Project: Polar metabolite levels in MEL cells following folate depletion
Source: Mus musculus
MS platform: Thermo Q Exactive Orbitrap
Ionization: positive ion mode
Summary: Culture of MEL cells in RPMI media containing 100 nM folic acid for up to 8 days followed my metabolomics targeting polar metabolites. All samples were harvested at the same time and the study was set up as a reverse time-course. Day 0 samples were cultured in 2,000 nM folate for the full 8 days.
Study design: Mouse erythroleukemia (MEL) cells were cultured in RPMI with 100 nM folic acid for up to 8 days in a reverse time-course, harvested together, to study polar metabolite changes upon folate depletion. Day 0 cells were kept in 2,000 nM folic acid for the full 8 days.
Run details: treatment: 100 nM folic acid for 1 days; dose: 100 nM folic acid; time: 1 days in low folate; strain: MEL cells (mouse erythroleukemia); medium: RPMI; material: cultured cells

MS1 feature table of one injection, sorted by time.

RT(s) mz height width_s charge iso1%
1193 860.593 7.7e4 14 - -
1193 576.635 7.6e4 12 - -
1193 638.635 6.8e4 17 - -
1193 900.546 5.8e4 22 - -
1193 252.048 5.7e4 9 - -
1193 592.609 5.7e4 19 - -
1193 538.681 1.1e5 17 - -
1194 180.871 7.6e5 22 - -
1194 622.726 5.2e5 20 - -
1194 440.786 2.5e5 19 - -
1194 678.654 2.0e5 19 - -
1194 500.724 1.3e5 19 - -
1194 424.812 8.5e4 7 - -
1194 98.926 7.3e4 23 - -
1194 590.611 7.2e4 17 - -
1194 669.667 7.2e4 10 - -
1194 580.699 6.4e4 20 - -
1194 619.689 5.6e4 9 - -
1194 438.788 6.3e5 19 - -
1194 540.742 1.6e5 17 - -
1196 576.700 4.7e5 19 1 13
1196 676.655 3.6e5 17 - -
1196 514.700 3.1e5 18 - -
1196 254.865 2.9e5 28 - -
1196 194.877 2.3e5 31 - -
1196 452.699 2.3e5 19 - -
1196 776.611 2.0e5 16 - -
1196 238.875 1.7e5 25 - -
1196 574.637 1.4e5 23 - -
1196 418.740 8.1e4 17 - -
1196 814.567 7.9e4 20 - -
1196 554.653 7.3e4 17 - -
1196 836.547 7.0e4 12 - -
1196 876.567 6.4e4 16 - -
1196 838.611 5.8e4 15 - -
1196 749.612 5.3e4 6 - -
1197 638.700 5.9e5 19 1 9
1197 478.742 4.2e5 17 1 11
1197 340.829 4.0e5 20 - -
1197 538.744 3.5e5 17 - -
1197 372.751 3.4e5 17 - -
1197 614.655 2.0e5 17 - -
1197 318.783 2.0e5 19 - -
1197 760.638 1.9e5 19 - -
1197 250.843 1.7e5 25 - -
1197 516.698 1.5e5 16 - -
1197 552.656 1.5e5 16 - -
1197 798.594 1.4e5 20 - -
1197 236.838 1.4e5 23 - -
1197 738.655 1.4e5 14 - -
1197 778.611 1.2e5 16 1 38
1197 454.697 1.1e5 17 - -
1197 736.594 1.1e5 13 - -
1197 418.756 1.1e5 22 - -
1197 234.865 1.1e5 25 - -
1197 332.789 9.9e4 23 - -
1197 680.655 9.3e4 17 - -
1197 716.609 8.4e4 16 - -
1197 508.665 8.3e4 13 - -
1197 652.611 7.9e4 22 - -
1197 277.094 7.7e4 29 - -
1197 178.865 7.6e4 19 - -
1197 654.609 7.4e4 13 - -
1197 374.749 6.5e4 16 - -
1199 332.162 9.0e4 26 - -
1199 816.566 7.9e4 16 - -
1199 740.654 7.6e4 14 - -
1199 752.566 7.2e4 16 - -
1199 862.591 6.0e4 12 - -
1199 661.682 5.9e4 15 - -
1199 878.565 5.6e4 15 - -
1199 687.645 5.3e4 12 - -
1200 250.051 5.6e5 50 - -
1200 179.877 1.2e5 22 - -
1200 616.653 1.2e5 17 - -
1200 380.783 1.2e5 19 - -
1200 714.611 1.1e5 17 - -
1200 256.863 8.2e4 17 - -
1200 898.549 7.9e4 22 - -
1200 176.939 7.8e4 20 - -
1200 280.844 7.5e4 23 - -
1200 339.835 6.6e4 17 - -
1200 677.655 5.8e4 16 - -
1200 174.917 5.6e4 18 - -
1200 336.810 1.9e5 23 - -
1200 290.832 6.6e4 20 - -
1201 198.899 2.8e5 32 - -
1201 172.919 2.5e5 37 - -
1201 156.042 8.2e4 50 - -
1201 699.637 5.9e4 6 - -
1203 176.885 2.5e5 15 - -
1203 232.040 7.8e4 37 - -
1203 637.668 5.3e4 9 - -
1204 152.920 9.8e4 32 - -
1204 176.886 8.9e4 10 - -
1207 176.869 1.8e5 7 - -
1212 198.923 6.3e4 47 - -
1228 322.832 7.8e4 18 - -
1236 266.865 1.5e5 26 - -
1236 306.858 6.0e4 19 - -
